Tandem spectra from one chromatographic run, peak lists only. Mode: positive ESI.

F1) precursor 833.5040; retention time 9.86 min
m/e	Height
226.953	9
299.067	7
495.290	15
535.284	20
763.499	57
764.503	26
765.509	100
766.516	45
767.514	16
787.498	8

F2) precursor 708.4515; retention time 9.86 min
m/e	Height
325.222	10
413.264	16
449.257	11
493.312	27
494.322	19
519.328	32
520.342	22
549.351	10
706.535	17
708.447	100

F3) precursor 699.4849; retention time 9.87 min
m/e	Height
216.139	12
259.089	7
315.113	7
324.293	8
349.191	8
431.925	8
471.363	7
498.936	7
561.337	13
699.478	100

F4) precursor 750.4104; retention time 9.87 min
m/e	Height
287.203	7
313.275	10
693.349	10
695.356	14
709.376	100
710.380	53
711.377	87
712.381	42
747.540	16
748.536	15

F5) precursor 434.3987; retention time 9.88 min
m/e	Height
105.070	6
184.898	6
226.951	6
252.140	7
290.135	7
373.782	8
431.310	9
432.244	7
432.289	8
434.395	100

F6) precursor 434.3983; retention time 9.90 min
m/e	Height
227.947	7
228.963	4
232.098	4
252.877	5
320.857	7
390.436	4
417.273	4
431.305	5
432.321	4
434.395	100

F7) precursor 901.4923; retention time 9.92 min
m/e	Height
159.019	9
311.256	15
608.266	9
685.533	9
763.499	100
764.498	47
764.561	15
765.512	91
766.514	38
798.098	10

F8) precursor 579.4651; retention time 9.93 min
m/e	Height
141.128	13
183.135	15
223.205	42
251.195	9
311.256	100
312.257	25
325.236	37
326.240	9
561.448	57
562.457	25

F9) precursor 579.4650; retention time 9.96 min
m/e	Height
183.134	14
223.206	34
311.257	100
312.263	36
325.235	92
326.241	14
561.449	85
562.452	38
577.379	15
579.466	14

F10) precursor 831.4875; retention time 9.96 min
m/e	Height
299.073	7
495.289	15
496.300	6
509.266	5
763.495	100
764.499	35
765.504	32
766.517	9
785.473	5
787.487	6

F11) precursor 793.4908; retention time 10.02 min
m/e	Height
158.966	11
491.258	27
492.265	16
495.293	13
497.311	11
535.284	12
543.283	17
544.295	14
791.520	22
793.485	100

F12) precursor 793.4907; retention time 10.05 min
m/e	Height
178.168	9
401.227	11
491.256	38
492.259	18
535.292	10
543.290	12
790.501	10
791.438	9
791.524	42
793.484	100

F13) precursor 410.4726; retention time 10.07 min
m/e	Height
147.005	9
151.126	12
189.008	12
207.067	9
239.817	9
276.015	11
301.140	80
352.279	10
363.211	8
410.470	100

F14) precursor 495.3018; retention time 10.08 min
m/e	Height
158.965	4
172.121	2
219.206	2
226.950	2
360.325	4
364.228	2
413.271	2
414.276	2
443.493	2
495.299	100

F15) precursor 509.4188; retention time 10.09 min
m/e	Height
125.135	8
142.949	6
273.123	5
323.277	7
341.299	6
371.834	6
413.264	7
458.258	8
507.322	17
509.414	100

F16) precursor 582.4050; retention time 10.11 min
m/e	Height
205.194	4
233.190	3
311.259	5
312.256	6
325.239	4
561.451	6
562.447	3
571.406	3
580.417	3
582.402	100

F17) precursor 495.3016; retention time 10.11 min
m/e	Height
133.110	6
142.057	7
226.952	17
233.158	6
360.323	14
362.920	6
409.190	7
463.775	6
493.557	9
495.298	100

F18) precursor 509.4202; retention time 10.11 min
m/e	Height
142.938	7
179.038	7
199.118	8
239.239	7
270.313	6
360.317	9
361.325	8
415.767	7
507.331	14
509.415	100

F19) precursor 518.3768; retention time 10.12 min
m/e	Height
186.012	58
231.093	60
270.317	68
305.126	85
361.198	69
417.261	56
451.371	100
473.318	92
474.310	90
515.326	50

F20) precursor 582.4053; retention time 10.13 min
m/e	Height
205.195	2
251.205	3
311.257	8
312.262	2
325.239	3
561.447	6
579.328	2
579.919	2
580.362	3
582.402	100

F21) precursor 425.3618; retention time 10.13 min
m/e	Height
95.086	8
184.979	6
220.936	7
267.951	6
288.930	6
314.269	6
337.138	7
360.328	10
423.330	6
425.360	100

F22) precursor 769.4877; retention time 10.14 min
m/e	Height
226.949	46
430.916	20
491.265	27
519.285	19
520.298	18
587.468	21
765.508	35
766.511	49
767.521	100
769.487	96

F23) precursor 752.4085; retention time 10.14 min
m/e	Height
413.267	11
554.454	8
693.347	10
709.379	100
710.383	72
711.377	85
712.376	42
713.370	11
733.561	10
750.498	8

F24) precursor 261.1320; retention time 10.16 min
m/e	Height
130.085	6
170.022	7
187.148	6
187.805	5
194.863	6
259.086	6
259.156	5
259.208	6
261.129	100

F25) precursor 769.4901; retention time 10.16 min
m/e	Height
226.950	28
311.254	13
496.304	16
511.297	14
587.467	17
634.887	16
765.514	65
766.509	44
767.523	100
769.498	32

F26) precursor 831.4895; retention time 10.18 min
m/e	Height
259.080	11
299.074	11
313.275	12
495.298	20
533.278	9
763.501	100
764.497	63
765.512	17
767.534	16
831.500	15

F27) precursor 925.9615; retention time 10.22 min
m/e	Height
155.076	12
430.389	12
430.899	17
466.307	13
522.597	16
763.494	13
793.539	12
922.012	100
923.018	38
925.965	18

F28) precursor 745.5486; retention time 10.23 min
m/e	Height
135.113	7
311.256	100
312.260	21
313.262	5
329.267	7
547.469	16
548.476	9
565.483	8
566.481	6
709.380	22

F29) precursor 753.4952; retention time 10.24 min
m/e	Height
561.455	7
654.318	8
709.381	84
709.497	11
710.383	29
710.452	8
711.380	40
712.384	19
751.484	7
753.490	100

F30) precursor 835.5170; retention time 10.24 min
m/e	Height
226.949	19
495.286	19
496.290	11
763.499	21
764.492	14
765.497	25
767.528	100
768.532	43
789.507	19
835.527	18

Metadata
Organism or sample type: Cyanobacteria
Mass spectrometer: maXis
Preparation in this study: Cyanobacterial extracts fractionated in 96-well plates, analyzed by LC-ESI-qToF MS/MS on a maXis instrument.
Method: LC-ESI-qToF MS/MS, maXis
Data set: Cyanobacteria
